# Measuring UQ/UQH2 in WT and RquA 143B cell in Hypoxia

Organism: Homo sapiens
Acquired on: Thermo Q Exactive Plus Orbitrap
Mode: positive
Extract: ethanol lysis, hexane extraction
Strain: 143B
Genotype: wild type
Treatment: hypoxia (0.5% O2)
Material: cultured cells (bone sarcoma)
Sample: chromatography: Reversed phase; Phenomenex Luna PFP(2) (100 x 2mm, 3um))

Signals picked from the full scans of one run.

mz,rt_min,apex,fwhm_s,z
616.626,3.61,3.5e4,2,-
860.499,3.61,3.6e4,1,-
614.535,3.61,3.5e4,8,-
613.521,3.61,8.7e4,11,-
826.677,3.62,7.6e4,4,-
865.643,3.62,3.6e4,1,-
765.596,3.62,3.4e4,3,-
835.637,3.62,7.3e4,1,-
826.649,3.62,6.8e4,1,-
848.666,3.62,6.1e4,2,-
760.813,3.62,5.2e4,5,-
828.683,3.62,4.6e4,2,-
835.625,3.63,6.9e4,1,-
866.681,3.63,4.7e4,1,-
840.668,3.63,8.9e4,4,-
844.529,3.63,3.7e4,2,-
791.600,3.64,9.3e4,1,-
828.667,3.64,3.5e4,1,-
865.656,3.64,4.8e4,5,-
888.539,3.65,3.8e4,1,-
859.595,3.65,4.5e4,10,-
803.642,3.65,5.2e4,5,-
731.581,3.65,4.9e4,7,-
828.683,3.65,4.2e4,1,-
866.658,3.65,4.9e4,7,-
886.533,3.65,3.6e4,3,-
805.565,3.66,4.5e4,1,-
846.648,3.66,4.4e4,1,-
866.684,3.66,4.9e4,1,-
765.616,3.66,4.0e4,1,-
848.642,3.67,5.6e4,3,1
616.626,3.67,4.0e4,3,-
889.563,3.67,3.6e4,6,-
826.652,3.67,6.6e4,2,-
625.518,3.67,3.9e4,31,-
606.546,3.67,7.4e4,38,-
805.554,3.67,4.3e4,1,-
829.696,3.67,4.0e4,4,-
631.633,3.68,7.4e4,3,-
865.662,3.68,4.1e4,1,-
613.533,3.68,3.6e4,1,-
826.675,3.69,7.4e4,1,-
791.576,3.69,1.0e5,3,-
866.683,3.69,4.8e4,4,-
865.641,3.69,4.7e4,3,-
888.558,3.69,4.3e4,5,-
791.573,3.71,9.7e4,1,-
613.612,3.71,4.8e4,6,-
826.678,3.71,7.5e4,1,-
741.550,3.71,3.9e4,12,-
645.544,3.71,3.5e4,14,-
723.589,3.72,6.8e4,1,-
828.684,3.72,4.2e4,1,-
846.630,3.72,5.7e4,5,-
851.686,3.72,5.1e4,5,-
647.458,3.72,9.9e4,1,1
680.483,3.72,5.9e4,1,1
751.647,3.73,4.7e4,1,-
826.652,3.73,6.1e4,2,-
870.555,3.73,3.5e4,5,-
840.668,3.73,7.3e4,1,-
776.537,3.73,6.1e4,1,-
827.704,3.73,6.0e4,2,-
685.439,3.74,7.9e4,1,-
601.523,3.74,6.1e4,1,-
840.642,3.74,8.7e4,4,-
684.566,3.74,5.2e4,5,1
760.875,3.75,7.8e4,6,-
751.632,3.75,3.9e4,2,-
848.669,3.75,6.6e4,5,-
772.070,3.75,3.4e4,2,-
723.561,3.75,8.9e4,3,-
846.631,3.75,4.2e4,2,-
882.604,3.75,4.1e4,12,-
888.548,3.76,3.9e4,1,1
724.539,3.76,4.9e4,5,-
906.597,3.76,4.2e4,22,-
664.459,3.77,5.2e4,5,-
723.576,3.77,8.0e4,2,-
888.566,3.77,4.0e4,2,-
902.560,3.78,3.9e4,2,-
730.567,3.78,1.1e5,16,-
829.695,3.78,5.1e4,7,-
892.678,3.78,4.4e4,5,-
694.564,3.78,3.5e4,3,-
703.320,3.79,5.5e4,2,-
844.646,3.79,5.3e4,2,-
905.592,3.79,4.8e4,15,-
694.569,3.79,3.7e4,4,-
703.779,3.79,3.9e4,2,-
847.642,3.79,3.8e4,3,-
738.538,3.79,3.4e4,6,-
805.552,3.79,7.8e4,5,-
888.555,3.79,3.5e4,1,-
858.604,3.79,1.5e5,8,-
840.663,3.79,1.2e5,2,-
835.627,3.79,1.0e5,1,-
761.360,3.80,3.5e4,3,-
727.558,3.80,6.4e4,9,-
678.538,3.80,4.7e4,7,-
840.641,3.80,1.2e5,1,-
730.557,3.80,1.1e5,1,-
706.282,3.80,4.2e4,1,-
835.615,3.81,1.0e5,2,-
724.531,3.81,3.9e4,4,-
860.625,3.81,3.4e4,2,-
743.578,3.81,1.4e5,8,-
712.494,3.82,9.6e4,10,1
819.602,3.82,9.3e4,21,-
859.597,3.82,8.2e4,7,-
828.681,3.82,5.9e4,1,-
884.609,3.82,4.4e4,7,-
854.563,3.82,4.2e4,2,-
860.629,3.82,5.2e4,1,-
830.567,3.82,8.5e4,8,1
847.635,3.82,4.2e4,2,-
804.560,3.82,1.5e5,9,1
740.555,3.82,1.2e5,8,-
765.617,3.83,5.5e4,1,-
793.587,3.83,1.5e5,24,-
828.663,3.83,6.9e4,1,-
741.553,3.83,6.3e4,6,-
714.534,3.83,4.4e4,8,-
685.203,3.84,3.6e4,2,-
730.573,3.84,1.3e5,2,-
760.812,3.84,5.9e4,4,-
805.573,3.84,5.6e4,2,-
835.603,3.85,1.2e5,2,-
760.875,3.85,1.1e5,9,-
892.677,3.85,6.2e4,7,-
703.779,3.85,4.7e4,1,-
761.875,3.85,4.5e4,3,-
765.600,3.86,5.8e4,2,-
791.601,3.86,1.5e5,7,-
604.614,3.87,3.8e4,5,-
835.608,3.87,1.2e5,2,-
703.372,3.87,4.2e4,3,-
786.298,3.88,6.7e4,1,-
703.320,3.88,6.3e4,6,-
724.529,3.88,3.8e4,2,-
629.547,3.88,7.1e4,3,-
849.652,3.88,7.5e4,8,-
760.218,3.88,4.7e4,4,-
905.594,3.88,3.9e4,1,-
703.829,3.88,6.4e4,17,-
723.607,3.89,7.1e4,5,-
805.574,3.89,4.1e4,1,-
890.676,3.89,3.8e4,2,-
865.648,3.90,7.9e4,2,-
709.549,3.90,1.3e5,18,-
634.475,3.90,7.0e4,10,-
723.595,3.90,5.9e4,1,-
761.875,3.90,4.7e4,1,-
761.038,3.90,3.9e4,3,-
760.357,3.90,1.1e5,11,-
738.524,3.90,3.5e4,2,-
601.521,3.90,7.3e4,1,-
664.454,3.91,8.4e4,1,-
626.606,3.91,4.9e4,2,-
805.593,3.92,4.4e4,1,-
866.677,3.92,1.2e5,9,-
694.566,3.92,5.6e4,4,-
689.554,3.92,5.4e4,1,-
626.625,3.93,7.1e4,1,-
846.636,3.93,1.1e5,4,-
723.608,3.93,8.7e4,2,-
805.570,3.93,4.5e4,1,-
608.469,3.93,4.9e4,11,-
804.583,3.93,8.6e4,4,-
678.534,3.93,6.1e4,1,-
637.557,3.93,5.2e4,5,-
626.614,3.94,7.1e4,1,-
760.875,3.94,1.2e5,2,1
890.671,3.94,5.2e4,1,-
724.542,3.94,4.2e4,1,-
737.581,3.94,8.8e4,18,-
887.565,3.94,4.9e4,4,-
650.472,3.94,4.4e4,4,-
761.301,3.94,7.3e4,20,-
606.553,3.95,5.5e4,12,-
760.359,3.95,1.2e5,1,-
723.606,3.95,8.0e4,3,-
706.283,3.95,4.2e4,2,-
777.643,3.96,1.4e5,16,-
786.298,3.96,8.8e4,3,-
691.550,3.96,6.5e4,10,-
760.221,3.96,5.0e4,3,1
859.595,3.96,3.5e4,2,-
868.673,3.96,6.7e4,8,-
688.499,3.96,5.1e4,9,-
629.637,3.96,4.9e4,1,-
827.691,3.96,1.3e5,17,-
865.652,3.96,1.2e5,14,-
731.582,3.96,1.0e5,11,-
716.560,3.96,9.7e4,20,-
751.630,3.96,7.8e4,15,-
676.497,3.96,4.0e4,1,-
724.556,3.96,7.1e4,2,-
890.679,3.96,5.4e4,2,-
678.544,3.97,6.2e4,2,-
847.644,3.97,5.5e4,4,-
606.629,3.97,4.1e4,3,-
690.550,3.97,1.3e5,18,-
828.660,3.97,1.2e5,10,-
627.625,3.97,6.8e4,5,-
844.662,3.97,6.4e4,4,-
606.546,3.97,6.2e4,3,-
706.431,3.97,4.8e4,1,-
729.571,3.97,1.4e5,8,-
760.357,3.97,1.1e5,3,-
867.665,3.97,7.1e4,16,-
629.539,3.97,3.6e4,2,-
703.377,3.97,3.3e4,1,-
786.487,3.97,1.4e5,1,-
624.581,3.97,4.0e4,2,-
860.619,3.98,4.2e4,11,-
602.605,3.98,5.3e4,4,-
727.557,3.98,4.0e4,1,-
678.535,3.98,6.1e4,4,-
888.634,3.98,4.5e4,1,-
892.679,3.98,9.1e4,7,1
844.663,3.98,7.0e4,6,1
818.721,3.98,4.7e4,1,-
884.610,3.98,4.2e4,2,-
803.636,3.98,1.2e5,12,-
765.616,3.98,8.4e4,2,-
777.557,3.98,7.9e4,5,-
846.631,3.99,9.5e4,10,-
761.875,3.99,5.1e4,5,-
918.695,3.99,4.0e4,6,-
831.696,3.99,3.9e4,3,-
866.669,3.99,1.3e5,11,-
851.676,3.99,1.2e5,19,-
829.685,3.99,6.8e4,2,-
889.694,3.99,6.3e4,3,-
890.677,3.99,5.6e4,2,-
891.705,3.99,4.1e4,4,-
835.601,3.99,1.5e5,15,-
608.577,3.99,1.1e5,3,1
642.656,3.99,8.4e4,4,1
638.624,3.99,6.7e4,2,-
723.599,3.99,6.2e4,6,-
724.532,3.99,4.5e4,3,-
714.521,3.99,3.8e4,1,-
647.458,4.00,8.1e4,1,-
648.463,4.00,5.6e4,1,-
702.568,4.00,1.6e5,2,-
680.483,4.00,4.7e4,3,1
876.677,4.00,3.7e4,2,-
629.541,4.00,3.7e4,2,-
757.571,4.01,7.3e4,6,-
890.671,4.01,5.7e4,6,-
852.661,4.01,7.0e4,8,-
639.572,4.01,3.7e4,2,-
760.815,4.02,4.6e4,5,-
849.643,4.02,7.1e4,1,-
829.690,4.02,5.6e4,4,-
642.651,4.03,5.5e4,2,-
888.647,4.03,4.6e4,8,-
892.683,4.04,7.9e4,7,-
751.631,4.04,4.2e4,7,-
765.608,4.04,4.5e4,2,-
655.565,4.04,5.5e4,7,-
700.567,4.04,3.4e4,5,-
717.564,4.04,5.2e4,9,-
702.552,4.05,1.0e5,3,-
849.652,4.05,7.1e4,4,-
852.655,4.05,6.0e4,4,-
893.682,4.05,4.4e4,8,-
916.681,4.05,3.3e4,1,-
737.581,4.05,5.1e4,5,-
868.684,4.06,5.8e4,2,1
678.524,4.06,4.4e4,2,-
876.669,4.06,3.8e4,5,-
696.496,4.06,5.2e4,6,-
908.629,4.07,4.2e4,3,-
891.699,4.07,4.8e4,5,-
605.608,4.08,7.4e4,4,-
849.662,4.08,6.6e4,3,-
868.676,4.08,5.4e4,1,-
714.513,4.08,4.4e4,8,-
740.522,4.08,4.6e4,2,-
678.500,4.08,3.4e4,1,-
717.570,4.09,4.1e4,2,-
648.490,4.09,5.4e4,2,1
889.699,4.09,7.6e4,6,-
777.549,4.09,3.8e4,1,-
804.587,4.10,1.6e5,12,1
624.595,4.10,3.9e4,2,-
646.641,4.10,5.2e4,6,-
852.653,4.10,4.2e4,3,-
656.648,4.10,3.5e4,1,-
868.675,4.10,5.1e4,1,1
740.534,4.11,3.8e4,6,-
631.367,4.11,5.7e4,2,1
655.555,4.11,3.9e4,1,-
865.661,4.11,6.2e4,1,-
634.412,4.11,3.6e4,1,-
926.663,4.12,4.1e4,1,1
642.658,4.12,9.8e4,7,-
765.511,4.12,6.0e4,6,-
890.690,4.12,5.0e4,4,-
891.713,4.13,4.2e4,5,-
642.650,4.13,7.6e4,1,-
672.516,4.14,5.6e4,2,1
678.489,4.14,4.6e4,1,-
648.483,4.14,4.0e4,3,1
730.588,4.14,6.9e4,1,-
882.630,4.14,5.4e4,1,1
710.595,4.14,1.3e5,1,1
672.510,4.14,5.2e4,1,1
846.640,4.14,5.0e4,1,-
643.455,4.15,4.1e4,1,-
945.623,4.15,1.3e5,1,1
948.634,4.15,4.8e4,1,1
602.468,4.15,6.0e4,1,-
648.386,4.15,5.2e4,1,-
618.620,4.16,1.3e5,26,1
629.631,4.16,1.0e5,7,-
606.630,4.16,8.7e4,19,-
889.693,4.16,3.4e4,2,-
817.667,4.16,9.0e4,1,-
646.643,4.16,5.5e4,3,1
702.568,4.16,4.4e4,3,-
944.699,4.16,4.3e4,2,-
826.654,4.16,3.9e4,2,-
764.515,4.17,7.9e4,6,-
644.632,4.17,6.1e4,22,-
614.887,4.17,3.5e4,1,1
678.558,4.17,1.4e5,1,1
970.707,4.17,1.1e5,2,1
613.879,4.17,3.4e4,1,-
700.569,4.18,4.2e4,7,-
664.452,4.18,7.0e4,11,-
660.664,4.18,4.6e4,13,-
910.643,4.19,7.9e4,2,1
864.670,4.19,6.3e4,2,-
629.623,4.19,1.1e5,1,-
642.650,4.19,8.1e4,3,-
602.607,4.19,7.5e4,8,-
788.905,4.19,5.5e4,12,-
915.599,4.19,5.4e4,1,1
656.638,4.19,4.8e4,10,-
896.553,4.19,6.5e4,1,1
807.568,4.20,3.4e4,2,-
752.569,4.20,1.4e5,2,-
631.364,4.20,1.2e5,2,-
648.386,4.20,5.8e4,2,1
966.628,4.20,5.4e4,1,1
889.704,4.20,3.8e4,3,-
801.666,4.20,4.7e4,3,-
849.690,4.21,3.5e4,1,-
942.614,4.21,7.4e4,2,1
678.002,4.21,3.8e4,9,-
602.610,4.21,6.4e4,2,-
839.642,4.21,3.9e4,7,-
813.669,4.21,6.5e4,3,-
753.562,4.21,3.8e4,1,-
764.594,4.22,4.9e4,3,-
906.577,4.22,3.6e4,1,1
856.521,4.22,6.6e4,3,1
688.447,4.22,5.5e4,1,-
798.646,4.22,1.0e5,4,-
661.411,4.22,9.9e4,1,-
750.626,4.22,4.8e4,1,-
683.405,4.22,4.7e4,2,1
659.482,4.22,3.5e4,2,-
637.355,4.22,9.6e4,1,1
693.361,4.22,3.8e4,1,1
652.448,4.22,3.6e4,1,1
955.570,4.23,1.6e5,1,1
962.672,4.23,1.1e5,2,1
950.634,4.23,8.9e4,1,1
680.480,4.23,6.7e4,6,-
749.426,4.23,6.0e4,1,1
764.539,4.23,5.2e4,2,-
951.633,4.23,4.8e4,1,1
736.040,4.23,3.9e4,7,-
828.661,4.23,3.4e4,1,-
750.641,4.23,6.3e4,3,-
826.668,4.23,4.3e4,4,-
678.491,4.23,4.0e4,4,-
709.566,4.23,3.8e4,2,1
825.652,4.23,3.7e4,3,-
932.625,4.23,7.3e4,1,1
728.525,4.23,4.9e4,2,-
818.594,4.23,4.8e4,4,1
697.518,4.23,3.9e4,2,1
826.693,4.23,4.6e4,2,-
702.544,4.23,4.1e4,1,-
632.984,4.24,1.1e5,8,-
741.487,4.24,6.4e4,2,-
648.483,4.24,4.3e4,5,1
677.501,4.25,5.4e4,9,-
693.433,4.25,4.3e4,1,1
765.062,4.25,3.7e4,6,-
623.385,4.25,8.2e4,1,1
901.622,4.25,7.7e4,2,1
896.664,4.25,5.9e4,2,1
664.539,4.25,5.0e4,1,-
